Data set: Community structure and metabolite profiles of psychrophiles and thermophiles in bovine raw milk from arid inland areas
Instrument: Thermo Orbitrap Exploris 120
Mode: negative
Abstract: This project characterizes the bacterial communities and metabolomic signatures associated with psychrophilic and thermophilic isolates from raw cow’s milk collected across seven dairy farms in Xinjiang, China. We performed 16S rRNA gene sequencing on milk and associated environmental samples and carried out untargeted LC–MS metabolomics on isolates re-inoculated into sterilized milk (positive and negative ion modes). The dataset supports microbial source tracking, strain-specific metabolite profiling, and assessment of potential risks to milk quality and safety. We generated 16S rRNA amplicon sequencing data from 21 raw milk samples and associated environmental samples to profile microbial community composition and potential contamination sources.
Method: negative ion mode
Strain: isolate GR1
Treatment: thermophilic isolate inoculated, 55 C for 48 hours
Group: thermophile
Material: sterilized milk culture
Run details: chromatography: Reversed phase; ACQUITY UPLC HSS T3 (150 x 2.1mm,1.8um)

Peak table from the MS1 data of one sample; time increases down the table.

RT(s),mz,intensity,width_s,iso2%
345,458.0261,4.3e4,21,-
345,351.1385,4.0e4,2,-
345,200.8593,3.8e4,27,-
345,316.7797,3.7e4,4,-
345,773.1769,2.2e4,4,-
345,527.2912,2.2e4,2,-
345,154.9477,3.6e4,11,-
345,183.0051,2.8e4,16,-
345,274.8821,2.1e4,4,-
345,145.0510,2.0e4,4,-
345,394.0182,1.7e4,4,-
346,421.2030,1.5e5,2,-
346,799.3667,1.5e5,2,29
346,580.0355,1.3e5,40,-
346,497.1526,1.1e5,2,-
346,487.3440,6.9e4,3,-
346,309.2079,6.0e4,4,-
346,859.3328,5.5e4,2,-
346,877.3433,5.1e4,2,-
346,313.1817,3.8e4,4,-
346,563.0253,3.7e4,3,-
346,408.2188,2.7e4,7,-
346,277.1815,2.3e4,6,-
346,117.9290,2.3e5,2,-
346,327.1645,6.1e4,3,-
346,202.0442,4.7e4,27,-
346,325.1522,3.2e4,2,-
346,562.0261,3.2e4,20,-
346,193.0873,2.6e4,3,-
346,399.2761,2.4e4,8,-
346,143.0354,2.3e4,2,-
346,196.8535,2.0e4,3,-
346,629.3050,1.8e4,2,-
346,171.8319,1.8e5,53,-
346,946.5560,1.2e5,3,-
346,377.0864,3.6e4,8,-
346,551.3817,3.3e4,2,-
346,237.9170,2.9e4,34,-
346,307.1954,2.6e4,1,-
346,801.5497,2.5e4,6,-
346,350.0409,2.1e4,2,-
346,116.9216,2.0e4,4,-
346,137.9869,1.9e4,2,-
346,443.2089,1.9e4,3,-
347,437.2222,1.6e5,2,-
347,360.2761,2.9e4,3,-
347,182.9937,2.1e4,2,-
347,429.1985,2.0e4,3,-
347,409.2357,1.4e5,4,-
347,823.3674,4.0e4,2,-
347,327.2548,3.4e4,20,-
347,657.0132,2.5e4,2,-
347,158.0826,1.8e4,2,-
347,367.1224,6.5e4,3,-
347,948.5557,4.7e4,3,-
347,419.1872,3.6e4,2,-
347,323.1905,3.5e4,2,-
347,903.5925,1.9e4,3,-
347,462.0992,8.5e4,31,-
347,700.4403,6.9e4,1,-
347,118.9272,6.9e4,6,-
347,308.9931,3.3e4,6,-
347,527.1142,3.1e4,24,-
347,473.0386,2.1e4,2,-
348,592.1002,1.9e5,3,-
348,114.9344,1.6e5,16,-
348,785.4762,1.0e5,2,43
348,675.0358,7.6e4,3,-
348,555.1038,4.4e4,2,-
348,567.0785,4.2e4,3,-
348,630.1742,2.7e4,4,-
348,779.5670,2.5e4,2,-
348,846.3959,2.5e4,3,-
348,403.2167,2.3e4,1,-
348,166.0514,1.9e4,2,-
348,280.2372,1.8e4,4,-
348,159.0303,1.6e4,2,-
348,855.4248,9.5e4,3,27
348,647.0408,9.3e4,3,-
348,697.3922,3.9e4,3,-
348,131.0353,3.0e4,15,-
348,642.4510,3.0e4,1,-
348,323.2235,2.9e4,3,-
348,196.9103,2.7e4,4,-
348,144.9201,2.4e4,9,-
348,439.2137,2.0e4,2,-
348,565.0813,1.1e5,3,-
348,497.2909,3.1e4,3,-
348,576.2942,2.7e4,2,-
348,688.4949,2.5e4,3,-
348,255.0653,1.8e4,3,-
348,127.8976,1.8e4,1,-
349,719.3930,9.0e4,3,30
349,598.0465,7.6e4,17,-
349,816.5060,6.4e4,1,-
349,541.1797,5.4e4,2,-
349,843.3929,5.0e4,2,-
349,490.1878,3.6e4,3,-
349,729.4217,3.2e4,3,-
349,891.4015,3.1e4,3,-
349,714.4502,3.0e4,4,-
349,586.0831,2.1e4,3,-
349,118.9271,8.5e4,2,-
349,125.9004,5.6e4,83,-
349,345.2652,4.1e4,8,-
349,146.9223,3.3e4,4,-
349,258.0525,2.9e4,2,-
349,122.0000,2.5e4,11,-
349,102.9382,1.8e4,2,-
349,275.0541,1.7e4,2,-
349,856.6095,2.2e4,5,-
349,182.0099,2.1e4,6,-
349,525.1166,1.1e5,42,-
349,889.4976,4.7e4,3,-
349,503.0561,4.1e4,17,-
349,127.0153,3.2e4,4,-
349,411.3850,3.1e4,4,-
349,112.9553,2.7e4,7,-
349,740.5249,1.8e4,3,-
350,456.0289,7.0e4,32,-
350,381.2079,4.3e4,13,-
350,113.0248,3.8e4,14,-
350,623.2582,2.5e4,2,-
350,443.2091,2.4e4,1,-
350,746.4117,2.1e4,4,-
350,541.0770,3.4e4,25,-
350,539.1275,3.3e4,6,-
350,600.0443,2.2e4,3,-
350,790.6007,2.1e4,4,-
350,756.5953,1.9e4,2,-
350,118.9271,7.2e4,2,-
350,465.0573,5.4e4,36,-
350,748.5840,3.1e4,6,-
350,582.0343,2.9e4,26,-
350,171.1394,2.4e4,5,-
350,355.1767,2.0e4,2,-
351,860.5368,1.5e5,2,26
351,509.2897,1.5e5,3,-
351,544.1039,4.9e4,11,-
351,737.1316,4.6e4,3,-
351,341.2703,4.4e4,4,-
351,433.1933,3.5e4,7,-
351,803.5656,3.3e4,7,-
351,692.5418,2.5e4,6,-
351,965.3999,1.9e5,2,44
351,547.2846,1.4e5,2,-
351,653.3035,7.3e4,2,-
351,553.2713,3.7e4,2,-
351,583.2989,3.6e4,8,-
351,905.3428,3.5e4,2,-
351,657.0124,3.4e4,9,-
351,256.8469,2.9e4,6,-
351,497.0994,2.4e4,10,-
351,257.0699,2.3e4,3,-
351,369.1758,2.0e4,2,-
351,947.3897,1.6e5,2,53
351,539.0763,9.4e4,43,-
351,489.1310,8.4e4,2,-
351,211.1344,6.0e4,3,-
351,394.2970,5.8e4,10,-
351,655.3064,4.3e4,2,-
351,817.5604,3.5e4,1,-
351,272.2318,2.5e4,3,-
351,543.2418,2.3e4,2,-
351,669.0870,2.0e4,3,-
351,792.6147,2.0e4,2,-
351,516.1250,1.9e4,1,-
352,449.1742,1.1e5,2,-
352,543.1060,8.4e4,17,-
352,447.3336,5.0e4,2,-
352,578.0510,4.7e4,16,-
352,891.1764,3.9e4,5,-
352,247.1344,3.5e4,2,-
352,513.1231,3.4e4,2,-
352,562.3078,3.2e4,10,-
352,617.0976,3.2e4,3,-
352,140.9864,2.7e4,32,-
352,112.0520,2.5e4,4,-
352,767.5445,2.5e4,5,-
352,533.2291,2.1e4,3,-
352,389.2914,5.2e4,7,-
352,451.1713,4.7e4,3,-
352,642.2702,2.7e4,14,-
352,506.1219,2.5e4,1,-
352,734.6103,2.3e4,3,-
352,255.0654,2.0e4,2,-
352,455.0284,1.9e5,35,-
352,733.4082,9.0e4,3,35
352,118.9271,6.5e4,2,-
352,269.0460,3.9e4,2,-
352,743.4368,3.7e4,2,-
352,675.4936,2.9e4,6,-
352,280.2370,2.9e4,4,-
352,138.8903,2.8e4,2,-
352,725.0703,2.4e4,2,-
352,789.5499,1.8e4,3,-
352,542.1052,2.2e5,27,-
352,453.1994,1.9e5,2,-
352,592.3289,1.8e5,2,25
352,556.3518,7.9e4,2,-
352,602.0723,4.7e4,8,-
352,709.1630,3.4e4,2,-
352,760.4274,3.1e4,2,-
352,182.0099,3.1e4,3,-
352,211.0987,2.4e4,3,-
352,713.1303,2.2e4,1,-
353,619.3480,8.8e4,3,-
353,497.2898,5.2e4,3,-
353,602.3576,4.5e4,3,-
353,348.0118,3.8e4,22,-
353,299.0268,3.5e4,3,-
353,117.0196,2.9e4,2,-
353,517.2622,2.8e4,7,-
353,350.0406,2.2e4,7,-
353,196.9846,2.1e4,2,-
353,674.2880,9.0e4,3,-
353,629.0940,7.3e4,2,-
353,711.0530,7.0e4,3,-
353,218.9638,3.8e4,21,-
353,751.3734,2.0e4,3,-
353,656.1132,1.3e5,3,-
353,577.0510,1.3e5,36,-
353,739.0480,9.3e4,3,-
353,716.1593,2.4e4,2,-
353,295.8317,2.2e4,2,-
354,347.0113,1.3e5,43,-
354,341.3066,9.3e4,11,-
354,435.2526,4.3e4,7,-
354,278.2213,3.9e4,23,-
354,635.1528,3.1e4,10,-
354,367.2165,3.0e4,2,-
354,875.6739,3.0e4,5,-
354,654.1648,2.6e4,1,-
354,510.1734,1.9e4,3,-
354,323.2235,9.6e4,2,-
354,242.0828,5.2e4,3,-
354,179.1080,3.7e4,2,-
354,936.4454,3.7e4,2,-
354,605.0339,3.1e4,2,-
354,443.2089,2.0e4,3,-
354,482.0472,7.3e4,33,-
354,345.0323,5.2e4,3,-
354,713.4432,4.1e4,6,-
354,137.9869,2.5e4,3,-
354,194.0826,1.9e5,3,-
354,433.1934,3.0e4,4,-
354,700.4965,2.9e4,6,-
354,403.3071,2.7e4,2,-
354,311.1693,2.7e4,2,-
355,617.3592,1.1e5,2,-
355,479.1189,4.5e4,3,-
355,749.4528,3.9e4,2,-
355,619.2765,3.7e4,7,-
355,419.2117,3.5e4,1,-
355,679.4085,3.4e4,2,-
355,199.8514,3.2e4,7,-
355,185.0823,3.1e4,11,-
355,513.1661,3.1e4,1,-
355,531.1191,2.9e4,4,-
355,407.1878,9.5e4,4,-
355,819.3171,6.8e4,3,-
355,801.3074,6.3e4,3,31
355,955.1887,2.6e4,4,-
355,257.0697,2.1e4,2,-
355,562.0269,1.9e4,2,-
355,433.3178,5.3e4,6,-
355,603.1414,4.6e4,4,-
355,397.1593,4.5e4,3,-
355,576.1134,4.3e4,3,-
355,565.3159,3.6e4,3,-
355,113.0247,2.9e4,5,-
355,138.8903,2.7e4,3,-
355,597.1337,2.4e4,2,-
355,144.9201,2.4e4,8,-
356,661.3851,7.8e4,2,-
356,221.1550,3.0e4,2,-
356,697.4813,2.4e4,2,-
356,673.3967,2.4e4,2,-
356,922.6935,2.0e4,3,-
356,283.2284,2.9e4,6,-
356,237.9171,2.8e4,5,-
356,273.8918,2.6e4,8,-
356,653.3031,9.0e4,2,-
356,452.0728,7.2e4,2,-
356,297.0479,6.9e4,4,-
356,427.0514,4.2e4,2,-
357,425.0541,9.0e4,2,-
357,389.0770,5.3e4,3,-
357,554.1802,4.7e4,8,-
357,142.9293,4.4e4,29,-
357,257.2128,3.5e4,8,-
357,876.5081,2.8e4,2,-
357,527.0914,2.6e4,3,-
357,399.2759,2.6e4,3,-
357,115.0041,2.4e4,3,-
357,725.0699,2.1e4,1,-
357,254.9739,6.6e4,2,-
357,322.2160,5.0e4,2,-
357,256.9709,4.0e4,2,-
357,665.1034,3.2e4,15,-
357,533.3458,3.2e4,3,-
357,411.3853,2.8e4,2,-
357,295.8315,2.2e4,3,-
357,553.1446,1.5e5,3,-
357,599.3219,7.9e4,2,-
357,341.1802,6.6e4,3,-
357,436.9326,5.9e4,3,-
357,380.2737,3.3e4,6,-
357,517.2625,3.1e4,3,-
357,429.1985,2.9e4,4,-
357,325.2392,2.5e4,11,-
357,612.3774,2.5e4,2,-
357,792.6134,2.2e4,2,-
357,386.1646,1.5e5,2,-
357,434.9352,1.2e5,2,-
357,720.1258,9.5e4,3,-
357,435.9338,9.3e4,2,-
357,803.0602,8.4e4,3,-
357,433.9368,7.4e4,2,-
357,570.1351,4.7e4,6,-
357,137.0247,4.5e4,20,-
357,693.1060,4.3e4,3,-
357,775.0652,4.2e4,2,-
357,329.1097,2.3e4,1,-
357,533.2281,2.2e4,4,-
357,483.2791,2.2e4,3,-
357,625.0757,2.1e4,2,-
357,125.0247,2.1e4,4,-
358,579.0346,2.0e5,71,-
358,669.4521,3.6e4,14,-
358,821.6329,3.4e4,13,-
358,539.1286,2.8e4,4,-
358,716.1588,2.1e4,3,-
358,238.9133,1.1e5,94,-
358,309.1572,6.1e4,1,-
358,232.9252,4.2e4,25,-
358,744.5547,3.3e4,8,-
358,239.9134,2.0e4,2,-
358,134.0476,3.2e4,43,-
358,779.5653,2.9e4,7,-
358,146.9221,2.5e4,1,-
359,134.8655,1.3e5,58,-
359,521.3052,1.1e5,2,39
359,817.3237,9.8e4,2,-
359,581.3163,4.9e4,2,-
359,291.1979,4.7e4,6,-
359,548.3242,4.0e4,2,-
359,524.3023,3.1e4,4,-
359,533.3167,2.6e4,3,-
359,437.1297,1.4e5,2,-
359,799.3126,1.3e5,2,-
359,551.1289,5.2e4,2,-
359,380.2448,4.0e4,2,-
359,577.1848,3.8e4,16,-
359,453.3383,3.5e4,11,-
359,405.1939,3.4e4,1,-
359,155.9943,3.1e4,17,-
359,582.0344,2.3e4,8,-
359,257.0699,2.5e4,2,-
359,623.2581,2.4e4,5,-
359,194.8561,2.1e4,1,-
359,554.2632,4.8e4,1,-
359,463.0965,4.8e4,16,-
359,449.1744,4.6e4,6,-
359,700.6120,3.3e4,3,-
359,293.2129,3.2e4,6,-
359,157.9189,3.2e4,2,-
359,497.0515,2.7e4,1,-
359,296.2320,2.7e4,3,-
359,727.5308,2.5e4,4,-
359,112.9554,2.4e4,3,-
360,527.2444,1.9e5,3,34
360,656.1132,8.0e4,4,-
360,629.0941,4.5e4,4,-
360,667.1543,4.0e4,3,-
360,739.0483,3.7e4,4,-
360,641.0918,3.6e4,10,-
360,655.1621,3.0e4,5,-
360,154.9477,2.4e4,4,-
360,639.1228,2.2e5,5,-
360,477.3441,5.7e4,6,-
360,733.4077,5.4e4,3,-
360,173.8292,5.3e4,41,-
360,442.1044,4.9e4,17,-
360,843.5955,3.7e4,6,-
360,856.6634,3.5e4,11,-
360,903.5934,3.4e4,4,-
360,711.0527,3.1e4,3,-
360,529.3163,2.8e4,1,-
360,350.0406,2.6e4,7,-
360,776.5556,4.4e4,16,-
360,673.3967,3.0e4,5,-
360,183.0051,3.0e4,7,-
360,411.3853,2.4e4,2,-
360,676.4959,2.3e4,7,-
360,789.5498,2.2e4,4,-
361,743.4374,7.0e4,3,-
361,576.1868,6.6e4,38,-
361,199.8514,3.5e4,7,-
361,231.1395,3.1e4,3,-
